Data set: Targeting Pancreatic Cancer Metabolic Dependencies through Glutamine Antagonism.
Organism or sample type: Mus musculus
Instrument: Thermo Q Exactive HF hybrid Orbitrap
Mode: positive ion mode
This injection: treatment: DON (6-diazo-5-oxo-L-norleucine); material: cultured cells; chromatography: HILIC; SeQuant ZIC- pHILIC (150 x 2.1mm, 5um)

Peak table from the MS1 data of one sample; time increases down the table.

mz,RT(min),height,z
227.1748,4.94,3.8e4,-
815.6960,4.97,1.5e5,1
121.8891,4.97,1.2e5,-
77.9976,4.97,9.5e4,-
206.0245,4.97,8.8e4,-
178.0332,4.97,6.3e4,-
143.1541,4.97,5.8e4,-
170.1174,4.97,4.8e4,-
748.5795,4.99,4.1e4,-
121.8915,5.05,1.3e5,-
212.1495,5.05,1.2e5,-
121.9140,5.05,1.1e5,-
246.1696,5.05,5.6e4,-
78.0334,5.05,4.3e4,-
331.0014,5.05,3.4e4,-
213.0947,5.08,2.0e5,-
121.8689,5.08,1.0e5,-
78.0216,5.08,8.3e4,-
78.0102,5.08,6.4e4,-
233.1491,5.08,3.3e4,-
203.1387,5.10,5.5e4,-
170.0962,5.10,3.3e4,-
88.0761,5.15,9.4e4,-
121.8700,5.15,9.1e4,-
78.0226,5.15,8.3e4,-
146.0268,5.17,8.1e4,-
487.5720,5.17,6.5e4,-
186.2214,5.17,3.2e4,-
77.9989,5.19,7.9e4,-
134.0599,5.24,1.1e5,-
137.0456,5.24,6.0e4,-
124.0757,5.24,3.3e4,-
77.9997,5.28,9.4e4,-
272.0774,5.28,7.3e4,-
121.9176,5.28,4.4e4,-
242.2221,5.30,1.1e5,-
121.8702,5.30,9.7e4,-
78.0226,5.30,8.9e4,-
121.9125,5.32,1.0e5,-
275.0809,5.32,9.2e4,-
202.1797,5.32,4.2e4,-
735.6060,5.32,3.2e4,-
212.0400,5.35,1.3e5,1
195.1226,5.35,4.3e4,-
93.0451,5.35,3.9e4,-
183.1014,5.38,7.8e4,-
121.8914,5.38,7.3e4,-
228.1225,5.38,3.9e4,-
352.3200,5.38,3.8e4,-
211.9831,5.38,3.4e4,-
140.1432,5.40,5.3e4,-
212.8278,5.40,4.1e4,-
121.9067,5.40,3.5e4,-
121.9155,5.42,8.7e4,-
229.1543,5.44,2.1e5,1
232.1540,5.44,1.5e5,-
121.8960,5.44,9.8e4,-
78.0016,5.44,7.3e4,-
78.0248,5.44,6.8e4,-
243.1488,5.44,3.4e4,-
116.0708,5.47,8.0e4,-
78.0342,5.47,4.3e4,-
124.0393,5.49,1.4e5,-
121.9148,5.49,9.7e4,-
77.9999,5.49,9.2e4,-
152.0816,5.49,5.0e4,-
289.6400,5.49,4.0e4,-
78.0226,5.51,8.9e4,-
78.0109,5.51,6.7e4,-
121.8484,5.51,3.4e4,-
212.1491,5.53,9.6e4,-
121.8928,5.56,1.2e5,-
749.6221,5.56,1.2e5,-
78.0114,5.56,5.8e4,-
154.0608,5.56,4.1e4,-
214.1011,5.58,5.0e4,-
269.1601,5.60,3.8e4,-
77.9881,5.60,3.7e4,-
419.3141,5.62,5.2e4,-
113.0347,5.64,1.8e5,-
121.8698,5.64,1.0e5,-
256.2992,5.64,3.8e4,-
78.0002,5.66,8.9e4,-
121.9145,5.66,6.8e4,-
302.9161,5.69,1.1e5,-
78.0227,5.69,8.0e4,-
214.1796,5.69,4.6e4,-
304.9147,5.69,4.2e4,-
101.0712,5.69,3.3e4,-
78.0343,5.71,3.6e4,-
121.8713,5.73,9.9e4,-
189.1232,5.73,9.2e4,-
78.0231,5.73,9.0e4,-
78.0120,5.73,7.0e4,-
487.5793,5.73,6.3e4,-
353.2060,5.73,3.5e4,-
121.9376,5.73,3.2e4,-
121.9154,5.75,1.0e5,-
78.0002,5.75,9.0e4,-
212.0635,5.75,3.6e4,-
212.1503,5.77,1.6e5,-
479.1901,5.80,2.2e5,1
88.0761,5.80,9.5e4,-
78.0220,5.80,7.5e4,-
823.6593,5.80,4.2e4,-
257.1642,5.82,4.0e4,-
269.1006,5.84,9.7e4,-
121.8716,5.84,9.5e4,-
841.6467,5.84,3.6e4,-
121.8934,5.86,1.2e5,-
78.0001,5.88,9.3e4,-
284.3304,5.88,7.9e4,-
219.1337,5.88,5.5e4,-
187.1267,5.88,3.9e4,-
77.9883,5.88,3.8e4,-
78.0226,5.91,8.5e4,-
172.0966,5.91,4.2e4,-
78.0104,5.93,6.8e4,-
212.0403,5.95,1.6e5,-
121.8694,5.95,9.6e4,-
88.0761,5.95,9.1e4,-
176.0374,5.95,5.0e4,-
214.1010,5.95,4.8e4,-
211.9829,5.95,4.3e4,-
211.3672,5.95,3.3e4,-
78.0319,5.97,3.9e4,-
121.8675,5.99,8.9e4,-
786.6524,5.99,5.1e4,-
183.0763,5.99,4.4e4,-
191.0482,5.99,3.2e4,-
112.0507,6.04,2.5e5,-
121.8908,6.04,1.1e5,-
260.1600,6.04,3.8e4,-
212.0383,6.06,1.8e5,-
77.9987,6.06,9.2e4,-
121.9140,6.06,5.1e4,-
78.0223,6.08,7.9e4,-
121.8932,6.08,5.7e4,-
239.1748,6.08,5.3e4,-
140.0297,6.08,3.3e4,-
121.8678,6.10,1.0e5,-
236.0725,6.10,5.7e4,-
115.1231,6.10,4.7e4,-
77.9871,6.10,4.4e4,-
78.0313,6.10,4.3e4,-
213.0949,6.12,2.4e5,-
78.0211,6.12,9.3e4,-
136.0900,6.12,4.9e4,-
132.1018,6.12,3.8e4,-
224.9528,6.12,3.6e4,-
121.8911,6.15,1.1e5,-
121.9137,6.15,8.8e4,-
77.9988,6.15,8.2e4,-
212.2074,6.15,4.6e4,-
171.1490,6.17,2.5e5,-
137.0587,6.17,1.5e5,-
121.8702,6.17,8.8e4,-
119.0353,6.17,4.7e4,-
180.0443,6.17,3.9e4,-
121.8619,6.17,3.6e4,-
242.0993,6.19,1.3e5,-
532.4377,6.19,7.1e4,1
487.5665,6.19,6.4e4,-
347.1488,6.19,6.0e4,-
121.9115,6.21,1.1e5,-
184.0967,6.21,7.1e4,-
78.0087,6.21,6.9e4,-
78.0315,6.21,5.0e4,-
152.0565,6.21,4.2e4,-
202.1071,6.24,1.7e5,-
121.8885,6.24,1.2e5,-
78.0188,6.24,8.9e4,-
121.8647,6.24,8.8e4,-
303.9244,6.24,8.6e4,-
78.0094,6.24,7.7e4,-
759.6070,6.26,4.0e4,-
129.0658,6.26,4.0e4,-
227.9431,6.26,3.5e4,-
121.8861,6.26,3.2e4,-
424.1849,6.26,3.2e4,-
212.0384,6.30,1.9e5,1
121.8893,6.30,1.0e5,-
88.0761,6.30,9.0e4,-
121.8673,6.30,8.9e4,-
355.2873,6.30,7.9e4,-
78.0093,6.30,6.9e4,-
195.1225,6.30,3.8e4,-
305.9225,6.30,3.4e4,-
215.1386,6.32,1.6e5,1
78.0204,6.32,9.5e4,-
128.0706,6.35,7.4e4,-
78.0208,6.37,9.0e4,-
77.9987,6.37,7.9e4,-
182.0558,6.37,4.6e4,-
110.0602,6.39,3.7e4,-
128.9535,6.39,3.3e4,-
259.9816,6.42,5.0e4,-
166.0722,6.44,1.8e5,-
212.1517,6.44,1.7e5,-
88.0761,6.44,7.6e4,-
